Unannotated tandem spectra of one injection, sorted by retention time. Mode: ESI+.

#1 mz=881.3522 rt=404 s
ProductMz	abundance
471.1097	999
473.1053	593
172.1205	380
217.1092	306
472.1147	249
474.1119	244
475.0991	77
218.1069	67
116.0579	65
287.0453	45

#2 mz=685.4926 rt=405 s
ProductMz	abundance
496.2791	999
673.1949	802
645.5189	535
380.8375	446
440.2480	446
355.1988	428
384.1535	428
553.3455	410
642.9415	410
642.4132	392
369.3567	375
497.2796	357
672.7815	357
551.3322	339
608.3990	339
610.4695	339
682.9262	303
665.4531	267

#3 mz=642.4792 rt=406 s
ProductMz	abundance
144.0811	999
188.1141	863
333.1938	794
243.1115	704
261.2170	613
177.1129	567
327.0786	500
286.1821	477
423.2296	477
537.4121	454
377.2200	409

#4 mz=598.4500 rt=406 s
ProductMz	abundance
596.2874	999
144.0811	304
562.3878	304
399.2664	261
464.2665	243
551.3022	243
149.0271	234
362.9775	234
445.3046	226
221.1404	217
596.4464	200
219.1638	191
530.3867	191
497.3024	182
377.3376	174
441.3186	174
538.4026	174
298.2326	165

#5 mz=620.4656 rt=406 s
ProductMz	abundance
240.9616	999
409.1564	380
577.3497	342
242.9570	327
579.3344	281
544.3647	188
559.2028	177
411.1520	161
89.0671	150
177.1132	142
144.0887	131
312.8273	131
188.9479	127
487.4301	127
442.3101	119
451.2563	119
571.0674	119
576.8857	119
281.9921	111
520.3495	111
243.9670	108
377.2354	108

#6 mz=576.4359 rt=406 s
ProductMz	abundance
240.9633	999
409.1598	821
492.6651	731
116.0204	642
347.1836	624
525.2954	624
403.2502	607
417.1928	607
421.2517	571
222.9451	553
235.0594	517
537.3050	482
133.0977	446
267.2056	446
378.2297	446
448.2013	446
544.2716	446
555.3506	446
288.2021	428
302.1422	428
481.2856	428
543.2692	428

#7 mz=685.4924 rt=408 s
ProductMz	abundance
607.0917	999
553.3668	913
245.1121	828
440.1891	828
355.3051	771
588.6852	771
384.1391	685
441.2093	542

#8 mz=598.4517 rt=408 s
ProductMz	abundance
596.2922	999
174.1329	558
375.2128	545
556.7908	545
483.4251	415
399.2644	376
553.8917	350
465.2751	324
438.4421	298
570.3489	298
595.4050	298
497.2478	272
552.3626	260

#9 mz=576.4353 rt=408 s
ProductMz	abundance
445.2050	999
116.0198	425
543.2717	416
166.0860	386
240.9742	376
409.1448	376
146.0919	336
487.3291	326
100.0256	317
241.9687	297
403.2226	287
377.2120	277
536.3165	277
519.2425	267
177.1147	257
469.3875	257
573.7181	257
170.9346	247
520.2742	247
552.2877	247
333.1921	237
535.4459	237

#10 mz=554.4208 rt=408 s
ProductMz	abundance
144.0804	999
188.1044	924
355.2451	774
551.3932	774
315.2544	724
552.9171	724
177.1147	699
421.2235	649
175.0762	624
228.1516	624
470.3685	624
264.2844	599
284.2322	599
312.3186	599
487.3150	550
552.6831	450
552.4203	424

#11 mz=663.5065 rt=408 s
ProductMz	abundance
495.2684	999
551.3282	766
439.2049	534
607.3982	333
440.2141	317
552.3331	314
496.2733	308
383.1410	296
608.3989	165
327.0802	160
553.3398	121
497.2755	64
384.1518	60
609.4047	53
363.1824	52
328.0894	51
161.1291	47
495.1275	47
251.0428	46
608.9279	45
307.1044	42
480.2210	41

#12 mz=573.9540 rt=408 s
ProductMz	abundance
210.1142	999
543.2713	999
445.1991	848
240.9642	773
85.1055	735
347.1700	659
133.0937	622
419.2373	622
276.1766	509
348.1921	490
269.0935	452
425.3545	452
235.0532	415
488.2019	396
317.1473	377
341.1039	377
323.0890	358
378.2278	358
441.2227	358
487.1703	358
544.2483	320
242.9869	264

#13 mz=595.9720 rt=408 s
ProductMz	abundance
89.0746	999
333.1947	999
310.1259	841
177.1109	763
357.1338	736
569.3143	710
497.2573	683
243.1203	657
120.9736	631
144.0804	631
476.2205	500
499.3774	500

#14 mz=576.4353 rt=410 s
ProductMz	abundance
240.9718	999
421.2371	777
446.1912	682
147.1186	619
135.1197	571
537.3146	555
327.2273	508
133.0825	476
259.1935	476
409.1462	476
411.1412	460
445.2007	460
485.3336	460
524.5291	444
403.2487	428
509.1112	428
269.0311	396
271.0527	396
525.2885	396
89.0668	381
570.3192	365
177.1065	349

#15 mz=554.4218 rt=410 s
ProductMz	abundance
284.0500	999
166.0862	596
510.3488	561
144.0806	526
177.1150	473
155.0784	438
333.1925	438
483.5098	438
309.2177	421
551.3981	421
89.0641	403
284.2756	386
377.2249	386
475.5675	368
525.2885	351

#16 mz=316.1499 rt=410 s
ProductMz	abundance
260.0625	999
262.0603	261
300.0956	180
154.0142	131
119.0883	120
197.0878	110
105.0484	105
107.0553	89
175.0765	87
163.1142	85
217.0425	84
261.0585	69
301.2332	67
314.2197	56
78.0439	54
232.0729	51
135.0952	49
156.0165	49
238.1175	48
101.0034	44
179.0714	44
180.0794	44

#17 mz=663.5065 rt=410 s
ProductMz	abundance
495.2674	999
551.3320	881
439.2021	688
607.3896	421
496.2722	388
552.3363	351
383.1405	281
440.2027	204
327.0732	134
497.2816	117
608.3982	114
553.3324	60
307.1186	47
613.1542	44
328.0789	42

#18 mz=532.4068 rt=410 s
ProductMz	abundance
429.1892	999
391.2055	980
89.0608	660
121.1070	546
143.0138	528
329.2483	452
181.0215	433
289.1758	415
211.0487	396
529.7537	377
529.3606	283

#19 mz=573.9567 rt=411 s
ProductMz	abundance
333.1809	999
485.0669	823
200.0648	725
144.0806	666
287.1848	666
421.2371	588
309.2065	568
571.4005	548
347.1823	490
286.2830	470
350.1937	450
362.1387	450
442.3219	450
502.3024	431
422.2582	392
445.2030	353

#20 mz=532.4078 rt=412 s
ProductMz	abundance
143.0208	999
239.1807	786
177.1232	557
105.0074	491
270.1820	491
529.4222	475
115.0196	459
229.1540	442
183.0681	410
97.1022	393
261.1230	328
417.3730	311

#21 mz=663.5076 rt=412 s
ProductMz	abundance
495.2649	999
551.3289	585
439.2014	456
383.1460	352
607.3884	326
496.2653	260
608.3862	148
552.3356	138
553.3335	129
440.2080	78
327.0826	77
384.1426	70
307.1067	54
661.9269	47
383.6520	41

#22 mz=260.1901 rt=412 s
ProductMz	abundance
147.0747	999
175.0670	825
188.0724	581
201.1389	441
176.0729	430
189.0848	395
146.0641	372
186.0835	337
234.0722	279
144.0804	267
258.1613	232

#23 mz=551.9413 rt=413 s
ProductMz	abundance
144.0804	999
435.2181	940
203.1780	793
166.8344	705
377.2120	705
273.1658	676
175.1522	588
364.2520	558

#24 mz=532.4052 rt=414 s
ProductMz	abundance
105.0049	999
109.1031	972
176.0652	945
374.2236	891
372.9547	864
227.0851	837
89.0129	729
119.0191	729
115.0270	702
172.1208	702
321.3170	648
488.3450	648
199.0929	621
216.0982	621
215.1061	540
90.0200	513

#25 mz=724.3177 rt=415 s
ProductMz	abundance
685.4373	999
683.2375	636
686.4424	286
685.2335	259
684.2432	255
686.2338	94
667.2012	75
415.1085	71
627.1692	65
401.0849	43
359.0509	40

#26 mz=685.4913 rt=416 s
ProductMz	abundance
643.3012	999
644.3058	303
683.2333	124
661.2983	53
552.3391	49
363.3808	47

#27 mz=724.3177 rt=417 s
ProductMz	abundance
685.4414	999
683.2430	951
685.2426	368
686.4478	329
684.2444	290
686.2412	140
667.2040	139
359.0567	128
627.1763	87
399.0807	79
415.1121	50
687.2258	50
433.1279	46
668.2037	43
628.1750	40

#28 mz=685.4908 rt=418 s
ProductMz	abundance
643.2957	999
644.3016	278
683.2401	80
645.2997	79

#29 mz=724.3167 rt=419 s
ProductMz	abundance
683.2396	999
685.4413	922
685.2432	465
684.2366	298
686.4427	246
667.2083	161
686.2305	153
359.0444	123
415.1110	103
669.2042	97
399.0833	89
400.0909	75
289.1441	64
333.0366	60
417.1039	57
627.1828	57
241.1942	56
207.1688	55
335.0372	51
431.0941	48
586.8642	48
629.1820	48

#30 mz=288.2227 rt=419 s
ProductMz	abundance
175.0671	999
286.1858	947
186.0608	528
156.0886	215
146.0723	211
174.0580	196
184.0880	181
198.0958	181
160.0796	143
199.1378	124
171.1521	121
187.0663	121
154.0645	113
147.0726	109
130.0706	102
176.0779	98
188.0869	94
240.1389	87
270.1823	87
159.0700	83
189.0856	79

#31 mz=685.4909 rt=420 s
ProductMz	abundance
643.2874	999
644.3058	210
645.3016	165
173.0821	161
136.0539	153
215.1413	129
440.2167	129
475.1196	121
552.3227	121
297.2726	117
683.5306	117
329.2426	105
547.3077	105
115.0326	101
129.9894	97
260.1645	89
311.2927	89
339.1271	85
683.3973	81
127.1490	77

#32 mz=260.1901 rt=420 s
ProductMz	abundance
175.0629	999
147.0725	435
159.0668	422
146.0633	311
188.0684	258
258.1479	169
173.0821	147
162.0595	142
186.0592	142
104.0424	115
174.0563	98
158.0602	93

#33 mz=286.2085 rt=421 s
ProductMz	abundance
175.0679	999
186.0588	777
188.0717	229
198.0946	194
146.0680	159
176.0719	136
202.0881	136
184.0984	132
187.0558	128
228.1407	113
120.0493	97
183.0844	97
115.0600	89
158.1083	89
174.0563	85
200.0995	85
132.0468	82
140.0531	82
284.1769	82
159.0635	78
168.0872	74
183.8009	74

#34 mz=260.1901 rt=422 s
ProductMz	abundance
175.0689	999
186.0988	325
176.0723	269
147.0805	168
200.0733	136
145.0652	115
162.0584	112
130.0659	108
258.1554	101
118.0746	84
167.0812	84
148.0706	80
243.1597	80
174.0570	77
160.0787	70
185.9597	66

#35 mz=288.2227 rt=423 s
ProductMz	abundance
286.1846	999
175.0660	913
186.0567	821
159.0729	252
146.0677	216
174.0612	111
184.0881	111
189.0933	108
147.0795	105
176.0688	102
160.0706	97
202.0952	91
188.0733	89
200.1111	86
170.0937	83
177.0636	83
132.9865	75
187.0814	72
193.0671	69
142.0674	66
144.0495	66
162.0564	61

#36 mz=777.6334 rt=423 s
ProductMz	abundance
430.2848	999
666.3776	970
288.1997	856
657.7016	856
415.2395	742
226.9493	714
134.0914	685
260.1758	685
396.2256	599
390.2090	571
579.3495	542

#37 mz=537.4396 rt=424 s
ProductMz	abundance
261.1751	999
197.0829	968
197.9877	937
243.1606	875
370.0298	843
495.3698	843
367.0929	781
535.3964	781
265.9560	656
377.1881	656
534.3710	656
184.9028	624
280.1639	624
403.3003	624

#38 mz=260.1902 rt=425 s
ProductMz	abundance
175.0675	999
186.0587	381
188.0719	370
147.0723	284
146.0652	234
174.0576	187
176.0775	176
159.0913	119
187.0486	119
119.0745	111
148.0712	108
162.0613	108
189.0836	104
172.0787	79
258.1600	79
242.1577	68

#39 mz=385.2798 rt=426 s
ProductMz	abundance
273.1222	999
160.9972	595
102.0153	171
274.1262	146
118.9765	126
275.1162	72
161.9998	70

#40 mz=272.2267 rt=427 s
ProductMz	abundance
184.0773	999
270.1858	981
172.0788	595
185.0816	590
186.0897	327
175.0694	268
159.0720	245
173.1029	195
160.0784	172
162.0603	154
168.0858	150
208.0580	136
215.1230	132
202.0885	127
161.0718	118
130.0696	109
174.0986	104
199.1003	104
117.0929	100
183.0675	100
120.0495	95
188.0775	95

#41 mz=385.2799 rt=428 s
ProductMz	abundance
273.1232	999
161.0002	754
102.0155	219
275.1223	107
274.1218	86
118.9756	70
162.0028	48
162.9898	40

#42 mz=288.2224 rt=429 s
ProductMz	abundance
286.1854	999
186.0593	595
175.0663	420
160.0771	121
130.0699	114
159.0661	109
144.0536	85
174.0571	81
188.0758	81
184.0770	77
176.0709	75
133.0601	72
214.1007	71
120.0499	57
200.0699	55
189.0759	54
226.1244	52
242.1605	51
119.0742	48
146.0652	48
163.0522	46
191.8557	46

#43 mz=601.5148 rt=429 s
ProductMz	abundance
260.1657	999
261.1712	848
448.2122	605
311.1255	469
489.5264	469
357.3143	394
327.2382	378
258.1545	348
598.9051	333
255.2439	318
599.4762	303
518.1098	288

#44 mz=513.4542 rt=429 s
ProductMz	abundance
172.1191	999
260.1731	661
511.4178	630
511.2986	507
286.0403	415
298.2199	415
246.2209	400
321.2239	353
258.1442	323
494.4040	323
501.2020	323
475.2886	292

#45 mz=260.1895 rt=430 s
ProductMz	abundance
175.0670	999
188.0731	352
146.0645	308
133.0531	209
189.0851	197
176.0687	181
147.0720	152
159.0682	140
172.0802	114
186.0656	102
202.0895	98
240.1382	89
130.0702	79
131.0827	79
93.0627	76
258.1858	76
174.0911	73
242.1575	73
101.0611	70
204.1062	70
183.0598	67
185.0921	67

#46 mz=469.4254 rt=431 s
ProductMz	abundance
172.1184	999
116.0567	284
158.9682	276
368.3516	258
173.1253	233
467.3267	207
311.2949	198
200.1099	181
399.1505	181
328.3238	172
466.4312	112

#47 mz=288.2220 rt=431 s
ProductMz	abundance
286.1854	999
175.0674	513
186.0561	413
146.0635	276
159.0682	186
183.0770	139
147.0683	135
176.0750	116
187.0602	90
188.0700	88
174.0659	84
158.0614	80
148.0711	72
163.0608	71
213.1095	65
223.1538	65
106.0355	61
162.0568	57
128.0572	53
198.0952	53
258.1448	51
203.0875	49

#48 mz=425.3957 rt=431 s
ProductMz	abundance
423.3198	999
351.2323	364
392.1517	306
366.2504	270

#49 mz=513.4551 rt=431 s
ProductMz	abundance
340.2104	999
186.9003	899
510.3490	866
116.0612	833
471.1022	833
475.1230	833
511.4440	799
288.2120	633

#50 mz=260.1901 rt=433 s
ProductMz	abundance
175.0698	999
147.0704	546
188.0724	182
176.0684	175
146.0627	157
186.0671	150
159.0721	140
172.0852	123
258.1540	108
162.0574	96
200.1006	89
185.0744	84
160.0745	81
173.0831	76
189.0848	76
198.0949	66
202.0982	64
104.0559	59
201.0846	57
243.1302	54
214.1246	52
218.1353	47

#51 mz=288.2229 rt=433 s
ProductMz	abundance
175.0679	999
286.1870	983
186.0579	811
146.0652	355
188.0737	355
159.0702	246
184.0785	210
200.0786	204
162.0631	197
176.0753	194
202.0913	194
158.0611	171
119.0812	129
174.0674	120
177.0214	120
183.1112	110
173.0831	100
203.0962	100
228.1034	97
158.9920	94
189.0848	87
168.0716	84

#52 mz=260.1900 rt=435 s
ProductMz	abundance
175.0675	999
146.0618	238
147.0759	200
186.0661	196
189.0755	192
172.0735	162
188.0805	155
130.0707	136
258.2104	136
161.0769	117
133.0535	113
200.1016	109
159.0703	90
199.1110	90
176.0653	87
203.0972	87
242.1484	72

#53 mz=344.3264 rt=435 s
ProductMz	abundance
328.2650	999
329.2754	655
330.2856	291
331.2767	182
311.3409	167
189.1559	156
188.1141	151
195.0039	151
230.1597	146
314.2679	141
341.3058	120
274.2534	114
107.9743	109
238.1577	109
315.2446	109
187.0926	104
217.1490	104
245.1732	104

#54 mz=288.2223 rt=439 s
ProductMz	abundance
286.1835	999
186.0597	948
175.0693	507
184.0793	377
146.0617	226
172.0789	186
162.0615	178
200.0803	178
147.0712	170
159.0720	147
188.0702	131
187.0663	115
118.0753	111
202.0991	107
132.0407	91
176.0651	75

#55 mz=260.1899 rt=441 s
ProductMz	abundance
175.0715	999
146.0644	226
176.0737	226
147.0727	209
118.0753	191
174.0581	178
258.1526	161
144.0428	139
190.0820	135
184.0881	113
160.0636	104
162.0698	104
186.0539	100
189.0770	100
202.0902	100
104.0564	96
129.0622	96

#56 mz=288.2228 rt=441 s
ProductMz	abundance
186.0604	999
175.0636	875
286.1859	732
188.0757	397
174.0581	372
267.0493	242
159.0732	186
200.0835	186
244.1263	174
173.0923	161
198.0959	149
271.1481	143
230.1887	137
172.0958	130
145.0544	124
158.0699	124
189.0858	124
286.2912	106

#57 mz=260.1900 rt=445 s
ProductMz	abundance
175.0651	999
147.0742	398
188.0799	263
244.2442	263
146.0531	248
157.9727	248
104.0558	233
173.0828	218
187.0652	203
186.0640	173
258.1503	165
144.0495	158

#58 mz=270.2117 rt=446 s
ProductMz	abundance
185.0850	999
214.0124	606
183.0764	517
159.0714	482
173.0828	446
174.0569	428
184.0784	428
160.0787	375
172.0821	250

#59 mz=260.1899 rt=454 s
ProductMz	abundance
147.0719	999
175.0667	956
176.0798	451
186.0943	440
62.9832	301
130.0699	301
189.0847	247
146.0687	236
159.0804	225
191.8028	225
214.1245	215
258.1647	215
242.1161	183

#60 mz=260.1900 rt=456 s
ProductMz	abundance
146.0637	999
175.0658	593
147.0675	293
190.0763	270
231.1748	240
159.0722	225
172.0780	218
188.0741	188
176.0726	180
258.1441	180
161.0399	173
244.1447	150
174.0486	143
200.1003	143
186.0625	128

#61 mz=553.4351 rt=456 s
ProductMz	abundance
313.1816	999
314.1843	379
550.6315	153
263.2028	134
264.2011	75
551.6880	64
326.3047	62
269.0304	59
509.3831	59
549.3997	54
312.1606	51
551.4503	43

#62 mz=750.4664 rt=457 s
ProductMz	abundance
709.3793	999
710.3705	327
667.2433	287
711.3748	264
694.3582	187
712.3804	169
668.2209	132
270.1922	125
343.1313	125
217.1101	110
218.1162	99
669.2208	95
631.4138	88
235.1361	84
433.1190	84
498.5083	84
580.2859	84
521.2918	81
706.8770	81
713.6720	81
157.0847	77
245.9608	77

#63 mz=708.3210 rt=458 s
ProductMz	abundance
667.2322	999
668.2333	502
669.2275	450
299.0195	220
333.0643	183
651.1974	155
383.0984	145
611.1722	141
279.1153	129
672.1995	124
317.0390	117
670.2119	117
654.1866	115
399.1364	110
318.0429	103
653.1964	103
668.7414	98
130.1565	91
667.7342	89
277.0019	82
579.8228	77
415.1018	75

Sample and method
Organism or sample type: Pseudomonas aeruginosa
Acquired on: microTOF LC
Strain: PA14
Genotype: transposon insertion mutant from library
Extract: ethyl acetate/methanol
Data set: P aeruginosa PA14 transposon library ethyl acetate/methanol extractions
